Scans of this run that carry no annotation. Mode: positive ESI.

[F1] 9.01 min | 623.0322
strong (>30%): 477.9877 540.0053 558.0158 623.0306
medium (5-30%): 331.9543 393.9709 413.9772 415.9727 455.9875 475.9940

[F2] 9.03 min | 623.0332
strong (>30%): 477.9872 540.0070 558.0160 623.0333
medium (5-30%): 331.9520 393.9690 413.9780 415.9745 455.9864 475.9970

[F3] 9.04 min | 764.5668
strong (>30%): 764.5679
medium (5-30%): 705.5413
weak (<5%): 184.0740 239.1642 293.1777 323.1557 435.2845 485.2548 495.2524 509.3521

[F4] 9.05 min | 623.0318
strong (>30%): 477.9914 540.0059 558.0161 623.0335
medium (5-30%): 331.9534 393.9723 413.9769 415.9745 455.9880 475.9958

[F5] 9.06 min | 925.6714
strong (>30%): 388.1755 406.1859 462.2473
medium (5-30%): 342.1671 370.1613 389.1801 404.1684 407.1879 536.3274 925.6663

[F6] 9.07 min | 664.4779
strong (>30%): 552.3534 664.4778
medium (5-30%): 260.1280 278.1387 380.2105 436.2729 440.2303 492.3312 553.3564 662.5000

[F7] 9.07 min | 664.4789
strong (>30%): 278.1382 552.3533 664.4792
medium (5-30%): 260.1255 324.1450 334.2000 380.2039 440.2278 492.3318 553.3572

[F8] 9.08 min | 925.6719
strong (>30%): 388.1768 406.1839 462.2440
medium (5-30%): 342.1718 360.1808 370.1624 407.1912 424.1949 536.3206 925.6737

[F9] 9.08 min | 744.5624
strong (>30%): 221.0812 267.0859 285.0966 341.1591
medium (5-30%): 193.0843 223.0934 239.0886 247.0598 265.0741 323.1473

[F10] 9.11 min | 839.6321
strong (>30%): 362.1593 380.1707 436.2332
medium (5-30%): 290.1776 316.1520 344.1463 360.1443 381.1725 418.2179 839.6349

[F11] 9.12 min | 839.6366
strong (>30%): 362.1577 380.1692 436.2314 563.2204
medium (5-30%): 290.1736 316.1539 344.1451 360.1454 363.1611 437.2330

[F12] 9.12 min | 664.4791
strong (>30%): 552.3515 664.4763
medium (5-30%): 260.1287 278.1379 324.1426 334.2040 440.2204 492.3325 553.3569 662.5012

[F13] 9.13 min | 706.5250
strong (>30%): 482.2734 594.3998 706.5224
medium (5-30%): 306.1336 352.1357 370.1429 418.2513 436.2661 438.2845 595.4022

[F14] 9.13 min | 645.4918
strong (>30%): 177.0878
medium (5-30%): 178.0901 193.1193 265.1770 309.2036 337.2339 469.3501
weak (<5%): 266.1836 338.2378 397.2910

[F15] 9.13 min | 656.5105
strong (>30%): 195.0638 221.0448 239.0549 241.0693 295.1184
medium (5-30%): 149.0589 240.0578 313.1257 351.1783 552.4723

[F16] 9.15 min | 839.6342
strong (>30%): 362.1595 380.1713 436.2340
medium (5-30%): 316.1553 334.1671 338.1630 344.1525 360.1438 363.1652 839.6364

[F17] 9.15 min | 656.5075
strong (>30%): 221.0422 239.0533 241.0700
medium (5-30%): 149.0587 195.0642 197.0818 223.0587 240.0578 295.1186 297.1335

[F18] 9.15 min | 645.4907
strong (>30%): 177.0879 193.1198 286.1458 378.2293
medium (5-30%): 190.1222 265.1769 304.1536 309.2046 337.2306 643.5133

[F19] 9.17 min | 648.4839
strong (>30%): 190.1220 245.1181 286.1441 304.1537 378.2254 406.2223
medium (5-30%): 226.1243 322.1629 360.2191 648.4761

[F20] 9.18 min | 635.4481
strong (>30%): 633.4305 635.4507
medium (5-30%): 521.3100 523.3190 524.3234
weak (<5%): 321.1676 347.1836 409.1819 411.2011 522.3125

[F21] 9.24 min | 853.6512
strong (>30%): 334.1652
medium (5-30%): 288.1597 306.1707 332.1473 335.1671 350.1564 352.1745 464.2977 853.6403
weak (<5%): 333.1520

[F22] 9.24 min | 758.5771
strong (>30%): 276.2681
medium (5-30%): 239.0946 257.1026 259.2417 277.2705 294.2781 300.2889 424.2730 498.3413 558.5266

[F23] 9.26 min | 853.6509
strong (>30%): 334.1651 352.1753
medium (5-30%): 288.1599 316.1563 332.1478 335.1689 350.1584 353.1784 519.3453 853.6548

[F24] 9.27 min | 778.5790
strong (>30%): 778.5806
weak (<5%): 184.0697 257.2245 496.3227 775.5284

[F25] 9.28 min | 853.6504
strong (>30%): 334.1641 352.1741
medium (5-30%): 288.1595 306.1702 316.1550 332.1484 335.1666 353.1770 519.3441 853.6511

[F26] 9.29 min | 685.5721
strong (>30%): 156.0651 184.0606 202.0708 264.2675 268.1907 282.2812 296.1853 314.1967 426.3216
medium (5-30%): 666.6390

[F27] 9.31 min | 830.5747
strong (>30%): 830.5743
medium (5-30%): 288.1597 316.1533 334.1636 335.1631 352.1721 770.5547 771.5606
weak (<5%): 306.1700 718.4472

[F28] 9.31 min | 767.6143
strong (>30%): 306.1325 308.1469
medium (5-30%): 234.1483 288.1209 309.1539 350.1928 382.2235 480.3318 554.4044 666.5272

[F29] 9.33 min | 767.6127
strong (>30%): 308.1507 382.2245 666.5350
medium (5-30%): 210.0764 290.1393 309.1526 424.2726 480.3330 512.3597 554.4045

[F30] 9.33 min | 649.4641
strong (>30%): 213.0748 649.4630
medium (5-30%): 167.0704 477.3152 535.3226 537.3404 538.3408 589.4445 590.4460 647.4459

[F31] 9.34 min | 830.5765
strong (>30%): 830.5740
medium (5-30%): 270.1461 288.1635 334.1636 352.1736 353.1746 770.5594 771.5609 828.5546
weak (<5%): 718.4523

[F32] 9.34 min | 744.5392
strong (>30%): 308.1482 744.5389
medium (5-30%): 251.0933 309.1502 572.3900 632.4072 684.5176 685.5229 688.5150 742.5256

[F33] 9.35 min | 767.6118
strong (>30%): 308.1495
medium (5-30%): 244.1340 262.1420 290.1392 306.1344 309.1539 382.2219 424.2696 666.5297 767.6182

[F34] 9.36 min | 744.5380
strong (>30%): 744.5377
medium (5-30%): 290.1362 305.1720 308.1493 309.1539 572.3920 632.4165 684.5190 685.5206 742.5245

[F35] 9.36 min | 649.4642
strong (>30%): 213.0773 647.4526 649.4664
medium (5-30%): 211.0596 475.3045 477.3233 535.3224 587.4324 589.4449 590.4455

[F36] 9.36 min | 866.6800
strong (>30%): 323.1590 435.2838 547.4095 548.4139 607.4342
medium (5-30%): 277.1560 305.1518 449.3000 565.4215 608.4316

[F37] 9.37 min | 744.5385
strong (>30%): 744.5367
medium (5-30%): 244.1353 262.1442 308.1495 309.1521 572.3894 632.4142 684.5162 685.5199 742.5217

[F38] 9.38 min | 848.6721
strong (>30%): 317.2185 389.2078
medium (5-30%): 315.2083 332.1467 350.1608 352.1776 361.2132 390.2133 407.2157 848.6785

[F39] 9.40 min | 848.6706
strong (>30%): 389.2036
medium (5-30%): 315.2055 317.2246 333.1335 343.2025 350.1611 361.2152 371.1014 519.3380 575.4117

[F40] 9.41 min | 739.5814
strong (>30%): 308.1491 737.4766
medium (5-30%): 251.0934 262.1449 280.1532 290.1387 309.1541 326.1617 363.1729 575.4281

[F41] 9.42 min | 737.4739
strong (>30%): 308.1510 737.4763
medium (5-30%): 234.1490 244.1355 262.1434 280.1546 290.1374 309.1569 326.1581 575.4276

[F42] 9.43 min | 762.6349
strong (>30%): 345.1799
medium (5-30%): 177.0878 271.1838 273.1961 288.1210 306.1346 308.1494 317.1886 346.1855 363.1935

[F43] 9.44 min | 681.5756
strong (>30%): 262.1062 264.1215 280.1165 282.1324
medium (5-30%): 190.1201 192.1371 218.1173 220.0963 263.1110 265.1259

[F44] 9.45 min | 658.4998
strong (>30%): 656.4877 658.5014
medium (5-30%): 225.0764 432.2377 434.2509 544.3611 545.3652 546.3770 547.3817
weak (<5%): 227.0905

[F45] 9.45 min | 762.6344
strong (>30%): 345.1787
medium (5-30%): 177.0871 263.1175 273.1952 289.1940 306.1348 317.1844 346.1795 363.1914 762.6378

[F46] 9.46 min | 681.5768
strong (>30%): 262.1076 264.1227 282.1329
medium (5-30%): 190.1226 192.1388 220.0970 236.1276 265.1266 280.1177 283.1368

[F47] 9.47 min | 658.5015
strong (>30%): 658.5010
medium (5-30%): 434.2506 544.3591 546.3751 547.3781 656.4865
weak (<5%): 225.0736 227.0884 432.2381 545.3597

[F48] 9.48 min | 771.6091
strong (>30%): 210.0773 382.2234 666.5320 667.5352
medium (5-30%): 228.0865 340.2118 383.2254 400.2355 512.3589 554.4080

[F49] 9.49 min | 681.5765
strong (>30%): 264.1227 282.1335
medium (5-30%): 163.1103 190.1213 192.1372 236.1257 265.1266
weak (<5%): 193.1392 218.1161 283.1342

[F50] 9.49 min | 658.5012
strong (>30%): 658.5018
medium (5-30%): 434.2529 546.3795 547.3792
weak (<5%): 227.0907 265.1262 416.2437 435.2572 548.3851 656.4862

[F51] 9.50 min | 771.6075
strong (>30%): 210.0768 382.2241 554.4075 666.5325 667.5337
medium (5-30%): 182.0811 228.0867 400.2354 424.2680 512.3598

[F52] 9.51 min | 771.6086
strong (>30%): 228.0868 554.4036 666.5307 667.5323
medium (5-30%): 182.0818 211.0597 382.2235 396.2768 424.2705 442.2796

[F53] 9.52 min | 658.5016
strong (>30%): 656.4901 658.5004
medium (5-30%): 208.0725 227.0920 264.1291 434.2464 544.3660 546.3753 547.3847 548.3840

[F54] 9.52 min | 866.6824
strong (>30%): 305.1496 323.1600 435.2845 477.2940 547.4074 607.4296 649.4827 761.6037 762.6082
medium (5-30%): 417.2773

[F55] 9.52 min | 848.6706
strong (>30%): 345.2171 389.2073
medium (5-30%): 303.2085 346.2141 347.2234 390.2049 407.2174 519.3370 593.2876 844.5863

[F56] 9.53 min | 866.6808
strong (>30%): 277.1555 305.1497 323.1593 417.2744 435.2844 547.4125 607.4283 649.4816 761.6019 762.5988

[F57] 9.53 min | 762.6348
strong (>30%): 273.1955 306.1318 345.1776 346.1808
medium (5-30%): 245.1668 288.1172 317.1823 335.1970 363.1899 377.2390

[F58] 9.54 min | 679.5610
strong (>30%): 262.1082 280.1196
medium (5-30%): 190.1197 192.1340 206.1209 234.1126 263.1066 264.1239 281.1231 282.1306

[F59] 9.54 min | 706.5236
strong (>30%): 177.0878 193.1186 265.1782 337.2323 706.5214
medium (5-30%): 266.1761 336.2168 436.2689 550.4122 594.3987

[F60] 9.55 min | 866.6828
strong (>30%): 277.1538 305.1479 323.1595 417.2750 435.2846 449.2951 547.4094 565.4220 607.4328 761.6039

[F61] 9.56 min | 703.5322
strong (>30%): 177.0879 265.1760 337.2336
medium (5-30%): 178.0906 193.1195 338.2363 425.3235 497.3799
weak (<5%): 266.1783 281.2068

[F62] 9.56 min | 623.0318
strong (>30%): 393.9712 477.9875 540.0080 558.0166 623.0348
medium (5-30%): 351.9580 415.9762 455.9873 475.9972 541.0031

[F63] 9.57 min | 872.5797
strong (>30%): 533.2546 592.2668 593.2737 594.2811 872.5747
medium (5-30%): 534.2579
weak (<5%): 324.1632 535.2679 595.2914

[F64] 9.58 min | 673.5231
strong (>30%): 177.0882 193.1196 337.2344
medium (5-30%): 165.0904 178.0904 265.1767 338.2360 497.3807
weak (<5%): 266.1800 425.3253

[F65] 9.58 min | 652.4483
strong (>30%): 495.2668 496.2675 551.3259
medium (5-30%): 175.1461 192.1366 383.1433 439.2050 552.3228 607.3869 608.3903

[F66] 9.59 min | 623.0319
strong (>30%): 477.9891 540.0075 558.0188 623.0318
medium (5-30%): 331.9562 393.9732 415.9682 455.9903 475.9922 541.0098

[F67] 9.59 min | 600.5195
strong (>30%): 177.0876 193.1224 265.1739
medium (5-30%): 128.0697 132.1026 163.0725 178.0964 249.1432 337.2248 572.5467

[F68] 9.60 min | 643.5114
strong (>30%): 177.0879 193.1192 337.2333
medium (5-30%): 178.0891 338.2345 497.3799
weak (<5%): 194.1212 209.1502 265.1786 498.3829

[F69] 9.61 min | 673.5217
strong (>30%): 177.0878 193.1181
medium (5-30%): 178.0905 265.1761 337.2332 338.2330 353.2683 425.3233
weak (<5%): 179.0985 497.3817

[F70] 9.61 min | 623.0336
strong (>30%): 540.0068 623.0322
medium (5-30%): 331.9518 393.9685 455.9869 457.9872 475.9901 477.9905 541.0027 558.0127

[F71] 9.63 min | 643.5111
strong (>30%): 177.0882 193.1186 337.2328
medium (5-30%): 178.0910 338.2400 497.3760
weak (<5%): 194.1219 353.2674 409.2944 498.3798

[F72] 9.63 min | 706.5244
strong (>30%): 594.3994 706.5240
medium (5-30%): 128.0291 184.0948 189.1639 362.1981 448.3441 474.3158 482.2753 595.4083

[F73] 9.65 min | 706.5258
strong (>30%): 594.4066 706.5226
medium (5-30%): 184.0959 306.1318 344.1900 362.1989 482.2782 483.2755 548.3938 595.4101

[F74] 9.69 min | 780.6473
strong (>30%): 391.2590 521.3965
medium (5-30%): 251.1382 279.1336 392.2621 409.2699 522.4007 651.5307 735.5916 736.5869

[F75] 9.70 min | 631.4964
strong (>30%): 474.3135 475.3165 530.3745 586.4361
medium (5-30%): 362.1892 418.2491 419.2569 476.3307 531.3843 587.4440

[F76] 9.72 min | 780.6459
strong (>30%): 391.2581 392.2611 521.3927
medium (5-30%): 251.1392 279.1340 297.1447 409.2686 522.4007 651.5265 735.5856

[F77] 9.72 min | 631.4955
strong (>30%): 474.3108 530.3750
medium (5-30%): 362.1864 418.2495 419.2516 475.3186 476.3171 531.3799 586.4363 587.4380

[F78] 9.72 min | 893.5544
strong (>30%): 539.2399 540.2437
medium (5-30%): 541.2459 615.2537 616.2571 893.5518
weak (<5%): 362.1598 380.1671 436.2326 614.2472

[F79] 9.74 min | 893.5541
strong (>30%): 539.2411 540.2441
medium (5-30%): 362.1599 380.1701 541.2448 615.2570 616.2649 893.5556
weak (<5%): 436.2335 583.2346

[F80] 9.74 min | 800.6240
strong (>30%): 267.0851 285.0962 341.1585
medium (5-30%): 221.0837 239.0899 266.0736 268.0985 283.0809 286.0967 307.0858

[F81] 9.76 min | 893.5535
strong (>30%): 539.2411 540.2440
medium (5-30%): 362.1592 380.1702 541.2460 615.2548 616.2580 893.5522
weak (<5%): 436.2318 583.2300

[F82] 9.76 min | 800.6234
strong (>30%): 221.0813 249.0753 265.0731 267.0853 285.0966 410.2533
medium (5-30%): 239.0945 268.0879 283.0823 341.1592

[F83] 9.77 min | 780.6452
strong (>30%): 391.2576 521.3934
medium (5-30%): 279.1349 392.2633 409.2656 522.4014 735.5905 736.5914 777.5470 778.5490

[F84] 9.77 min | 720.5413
strong (>30%): 608.4143 720.5398
medium (5-30%): 234.1536 324.1469 390.2639 436.2655 437.2660 496.2867 497.2943 548.3919

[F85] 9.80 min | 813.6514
strong (>30%): 350.1949 424.2701 480.3310 554.4040
medium (5-30%): 210.0755 238.0701 368.2078 396.2731 442.2838 481.3349

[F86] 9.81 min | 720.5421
strong (>30%): 608.4198 720.5428
medium (5-30%): 306.1326 324.1436 346.2704 436.2697 452.3075 496.2851 549.3959 609.4186

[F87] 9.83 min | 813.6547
strong (>30%): 350.1960 368.2067 424.2684 425.2751 442.2792 480.3327 554.4030
medium (5-30%): 312.1444 481.3331 610.4625

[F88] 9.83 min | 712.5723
strong (>30%): 239.0544
medium (5-30%): 149.0602 177.0538 195.0649 221.0432 222.0507 240.0584 257.0632 295.1136 313.1241

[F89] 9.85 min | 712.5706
strong (>30%): 239.0540
medium (5-30%): 149.0603 177.0560 195.0636 211.0573 221.0441 240.0547 257.0648 295.1154 313.1268

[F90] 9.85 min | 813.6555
strong (>30%): 294.1332 350.1972 368.2067 424.2684 480.3322 554.4062
medium (5-30%): 312.1444 442.2797 481.3340 555.4059

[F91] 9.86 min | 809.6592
strong (>30%): 290.1376 336.1448 424.2677 480.3315 554.4066
medium (5-30%): 246.1459 318.1325 368.2127 392.2070 442.2818

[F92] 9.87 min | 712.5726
strong (>30%): 221.0442 239.0534
medium (5-30%): 149.0586 177.0568 193.0473 195.0679 241.0700 257.0626 313.1257 433.3051

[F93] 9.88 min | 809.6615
strong (>30%): 290.1383 336.1426
medium (5-30%): 244.1350 246.1488 292.1540 318.1338 337.1471 392.2024 424.2724 554.4041

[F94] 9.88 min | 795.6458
strong (>30%): 278.1392 322.1295
medium (5-30%): 232.1326 250.1410 276.1186 279.1401 294.1330 323.1318 396.2007 791.5799

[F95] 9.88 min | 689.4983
strong (>30%): 577.3702 579.3854 689.4928
medium (5-30%): 169.0494 195.0628 197.0861 241.0700 465.2405 578.3749 580.3936

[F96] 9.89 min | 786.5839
strong (>30%): 786.5863
medium (5-30%): 224.0967 674.4621 784.5681
weak (<5%): 184.0705 244.1392 246.1453 562.3316 675.4614 680.5411

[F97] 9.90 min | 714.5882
strong (>30%): 221.0447 241.0709
medium (5-30%): 169.0494 195.0638 197.0800 223.0587 239.0553 242.0767 297.1338 433.3058

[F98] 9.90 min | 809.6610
strong (>30%): 246.1470 290.1383 336.1461
medium (5-30%): 169.0501 244.1313 318.1346 334.1268 337.1494 354.1586 392.2106

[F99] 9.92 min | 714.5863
strong (>30%): 221.0445 241.0703
medium (5-30%): 169.0494 195.0648 197.0819 223.0590 239.0550 242.0710 297.1331 313.1257

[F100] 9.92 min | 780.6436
strong (>30%): 391.2586 409.2690 521.3938
medium (5-30%): 279.1338 336.1418 392.2638 410.2742 522.3959 735.5853 736.5908

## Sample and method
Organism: Atta texana
MS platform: maXis
Study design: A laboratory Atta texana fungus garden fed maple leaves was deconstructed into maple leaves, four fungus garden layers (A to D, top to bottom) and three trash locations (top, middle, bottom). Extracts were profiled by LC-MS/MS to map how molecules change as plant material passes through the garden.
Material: fungus garden
Setting: fungus garden layer B
Method: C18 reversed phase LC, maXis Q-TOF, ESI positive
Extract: dichloromethane-methanol (2:1)
Project: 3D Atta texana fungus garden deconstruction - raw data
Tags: Atta texana, Fungus-growing Atta texana
